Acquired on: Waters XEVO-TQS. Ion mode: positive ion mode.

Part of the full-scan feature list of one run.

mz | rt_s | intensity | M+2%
362.729 | 13 | 1.3e7 | -
460.465 | 19 | 1.3e7 | -
760.777 | 30 | 1.5e7 | -
401.772 | 30 | 1.3e7 | -
267.681 | 31 | 1.3e7 | -
611.453 | 34 | 5.0e7 | -
516.021 | 35 | 1.3e8 | -
515.957 | 35 | 1.3e8 | -
515.893 | 35 | 1.3e8 | -
515.829 | 35 | 1.3e8 | -
515.765 | 35 | 1.3e8 | -
516.597 | 35 | 1.3e8 | -
516.341 | 35 | 1.3e8 | -
516.277 | 35 | 1.3e8 | -
516.405 | 35 | 1.3e8 | -
516.213 | 35 | 1.3e8 | -
516.149 | 35 | 1.3e8 | -
516.085 | 35 | 1.3e8 | -
516.469 | 35 | 1.3e8 | -
516.533 | 35 | 1.3e8 | -
515.701 | 35 | 1.3e8 | -
536.759 | 35 | 1.3e8 | -
537.079 | 35 | 1.3e8 | -
515.637 | 35 | 1.3e8 | -
515.573 | 35 | 1.3e8 | -
515.509 | 35 | 1.3e8 | -
609.789 | 35 | 1.3e8 | -
609.917 | 35 | 1.3e8 | -
609.725 | 35 | 1.3e8 | -
609.853 | 35 | 1.3e8 | -
609.661 | 35 | 1.3e8 | -
609.533 | 35 | 1.3e8 | -
609.981 | 35 | 1.3e8 | -
609.597 | 35 | 1.3e8 | -
609.469 | 35 | 1.3e8 | -
609.405 | 35 | 1.2e8 | -
610.045 | 35 | 1.2e8 | -
610.109 | 35 | 1.2e8 | -
610.173 | 35 | 1.1e8 | -
610.237 | 35 | 1.1e8 | -
610.301 | 35 | 1.0e8 | -
609.341 | 35 | 1.0e8 | -
610.557 | 35 | 9.8e7 | -
610.813 | 35 | 9.8e7 | -
610.365 | 35 | 9.7e7 | -
610.493 | 35 | 9.6e7 | -
610.621 | 35 | 9.6e7 | -
610.429 | 35 | 9.5e7 | -
610.877 | 35 | 9.4e7 | -
611.005 | 35 | 9.1e7 | -
685.443 | 35 | 8.2e7 | -
609.277 | 35 | 8.0e7 | -
683.779 | 36 | 1.3e8 | -
683.651 | 36 | 1.3e8 | -
683.971 | 36 | 1.3e8 | -
683.715 | 36 | 1.3e8 | -
683.907 | 36 | 1.3e8 | -
683.843 | 36 | 1.2e8 | -
683.587 | 36 | 1.2e8 | -
683.523 | 36 | 1.2e8 | -
683.459 | 36 | 1.1e8 | -
684.035 | 36 | 1.1e8 | -
683.395 | 36 | 1.1e8 | -
684.163 | 36 | 1.1e8 | -
684.803 | 36 | 1.1e8 | -
684.675 | 36 | 1.1e8 | -
684.099 | 36 | 1.1e8 | -
684.483 | 36 | 1.0e8 | -
684.611 | 36 | 1.0e8 | -
684.867 | 36 | 1.0e8 | -
684.739 | 36 | 1.0e8 | -
684.995 | 36 | 1.0e8 | -
684.547 | 36 | 9.9e7 | -
610.749 | 36 | 9.9e7 | -
610.685 | 36 | 9.7e7 | -
685.059 | 36 | 9.7e7 | -
610.941 | 36 | 9.6e7 | -
684.931 | 36 | 9.6e7 | -
684.355 | 36 | 9.4e7 | -
684.291 | 36 | 9.2e7 | -
684.419 | 36 | 9.1e7 | -
611.069 | 36 | 9.1e7 | -
684.227 | 36 | 9.1e7 | -
683.331 | 36 | 9.0e7 | -
685.123 | 36 | 8.9e7 | -
685.251 | 36 | 8.8e7 | -
685.315 | 36 | 8.8e7 | -
685.187 | 36 | 8.6e7 | -
685.699 | 36 | 8.4e7 | -
685.571 | 36 | 8.4e7 | -
685.635 | 36 | 8.4e7 | -
685.827 | 36 | 8.3e7 | -
685.763 | 36 | 8.2e7 | -
685.379 | 36 | 8.1e7 | -
685.891 | 36 | 8.1e7 | -
757.833 | 36 | 8.0e7 | -
535.671 | 36 | 7.9e7 | -
611.133 | 36 | 7.9e7 | -
535.735 | 36 | 7.9e7 | -
685.955 | 36 | 7.8e7 | -
